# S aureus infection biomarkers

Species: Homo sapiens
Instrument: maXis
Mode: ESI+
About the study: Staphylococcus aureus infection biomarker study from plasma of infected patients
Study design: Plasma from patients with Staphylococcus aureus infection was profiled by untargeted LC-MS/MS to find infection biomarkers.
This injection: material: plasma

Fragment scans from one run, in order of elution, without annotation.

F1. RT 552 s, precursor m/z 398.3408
mass:124.9960 I:12.1
mass:184.0730 I:100.0
mass:185.0788 I:6.7
mass:198.1834 I:5.1
mass:248.2332 I:4.9
mass:262.2546 I:11.9
mass:264.2683 I:14.4
mass:379.3217 I:6.7

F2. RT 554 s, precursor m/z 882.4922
mass:184.0709 I:33.1
mass:268.0019 I:7.6
mass:269.0007 I:4.6
mass:283.0136 I:10.2
mass:283.9962 I:15.7
mass:289.9842 I:4.5
mass:305.9818 I:100.0
mass:306.9807 I:13.2
mass:880.4724 I:4.8
mass:882.4808 I:8.0

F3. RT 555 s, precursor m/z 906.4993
mass:184.0720 I:21.9
mass:185.0763 I:6.7
mass:283.0169 I:32.7
mass:283.9998 I:11.1
mass:304.0120 I:4.9
mass:305.9779 I:100.0
mass:306.9819 I:14.6
mass:307.9761 I:5.3
mass:359.0275 I:10.5
mass:627.5358 I:12.9
mass:906.4954 I:10.6

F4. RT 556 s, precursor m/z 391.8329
mass:121.0299 I:8.3
mass:124.9990 I:6.1
mass:149.0228 I:100.0
mass:150.0275 I:12.3
mass:167.0369 I:5.5
mass:184.0725 I:63.4
mass:236.2330 I:8.1
mass:262.2503 I:11.0
mass:263.2546 I:6.9
mass:264.2685 I:12.7

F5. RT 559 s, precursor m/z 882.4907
mass:184.0726 I:39.4
mass:185.0709 I:8.4
mass:268.0104 I:6.6
mass:283.0201 I:6.7
mass:283.9985 I:15.5
mass:305.9808 I:100.0
mass:306.9835 I:16.1
mass:307.9792 I:7.5
mass:625.5023 I:4.5
mass:880.4852 I:6.5
mass:882.4835 I:12.8

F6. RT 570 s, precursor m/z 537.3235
mass:147.1166 I:7.4
mass:253.0412 I:74.7
mass:254.0438 I:18.7
mass:256.2637 I:4.6
mass:271.0521 I:5.2
mass:281.2958 I:4.4
mass:282.2794 I:29.4
mass:283.2751 I:5.5
mass:309.0576 I:5.7
mass:309.1041 I:91.5
mass:310.1079 I:15.6
mass:327.1149 I:7.2
mass:363.1781 I:4.0
mass:365.1655 I:100.0
mass:366.1683 I:26.2
mass:383.1820 I:4.9
mass:421.2293 I:12.2
mass:499.2851 I:7.9

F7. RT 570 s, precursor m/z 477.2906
mass:147.1143 I:9.9
mass:177.0128 I:4.7
mass:251.0512 I:4.1
mass:253.0404 I:100.0
mass:254.0439 I:15.2
mass:271.0561 I:8.4
mass:309.1037 I:49.5
mass:310.1084 I:10.1
mass:365.1643 I:30.3

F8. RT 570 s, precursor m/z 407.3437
mass:86.0943 I:4.1
mass:124.9990 I:6.3
mass:184.0719 I:100.0
mass:185.0729 I:5.7
mass:262.2509 I:12.0
mass:264.2672 I:33.8
mass:265.2696 I:8.7

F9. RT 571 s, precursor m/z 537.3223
mass:147.1159 I:9.3
mass:251.0477 I:7.0
mass:253.0403 I:91.8
mass:254.0447 I:16.6
mass:271.0486 I:7.4
mass:281.2923 I:8.5
mass:282.2787 I:73.0
mass:283.2697 I:11.6
mass:284.2298 I:4.8
mass:309.1051 I:100.0
mass:310.1064 I:27.5
mass:311.2758 I:4.8
mass:327.1263 I:5.3
mass:365.1113 I:6.0
mass:365.1666 I:75.4
mass:366.1768 I:17.7
mass:419.2394 I:5.5
mass:499.2772 I:18.6

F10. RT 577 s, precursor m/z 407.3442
mass:124.9971 I:10.5
mass:184.0723 I:100.0
mass:185.0788 I:7.3
mass:262.2506 I:14.5
mass:263.2561 I:5.5
mass:264.2675 I:37.3
mass:265.2649 I:5.6

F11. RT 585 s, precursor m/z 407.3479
mass:86.0981 I:4.0
mass:184.0716 I:100.0
mass:185.0727 I:7.1
mass:262.2511 I:10.5
mass:263.2557 I:10.8
mass:264.2695 I:35.9
mass:265.2709 I:11.5

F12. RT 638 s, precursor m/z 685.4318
mass:217.1069 I:3.2
mass:685.4329 I:100.0

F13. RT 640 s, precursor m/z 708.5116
mass:383.1231 I:5.6
mass:419.2132 I:5.4
mass:439.2003 I:19.0
mass:495.2615 I:100.0
mass:496.2074 I:6.6
mass:496.2713 I:26.9
mass:497.2693 I:19.9
mass:551.3284 I:73.8
mass:552.3291 I:15.4
mass:553.3282 I:9.8
mass:607.3853 I:83.1
mass:608.3902 I:36.0
mass:663.4511 I:23.5
mass:664.4519 I:19.5

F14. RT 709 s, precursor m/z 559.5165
mass:197.0802 I:5.3
mass:559.5165 I:100.0

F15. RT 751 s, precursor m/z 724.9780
mass:582.0137 I:7.2
mass:602.0266 I:7.0
mass:622.0286 I:6.2
mass:637.9415 I:7.1
mass:681.9540 I:12.3
mass:683.9505 I:23.1
mass:684.9557 I:5.6
mass:685.9487 I:6.8
mass:701.9623 I:100.0
mass:702.9591 I:13.1
mass:703.9588 I:32.0
mass:711.9565 I:16.6
mass:713.9539 I:7.6
mass:724.9674 I:4.7

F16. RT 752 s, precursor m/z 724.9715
mass:518.0043 I:4.1
mass:560.9847 I:4.4
mass:582.0124 I:17.2
mass:602.0236 I:14.4
mass:617.9324 I:5.5
mass:622.0355 I:9.5
mass:663.9399 I:12.2
mass:681.9565 I:17.3
mass:683.9470 I:32.0
mass:685.9421 I:8.3
mass:701.8701 I:5.1
mass:701.9599 I:100.0
mass:702.9630 I:18.1
mass:703.9536 I:47.2
mass:704.9642 I:4.0
mass:711.9661 I:18.1
mass:713.9479 I:10.2
mass:724.9615 I:6.3
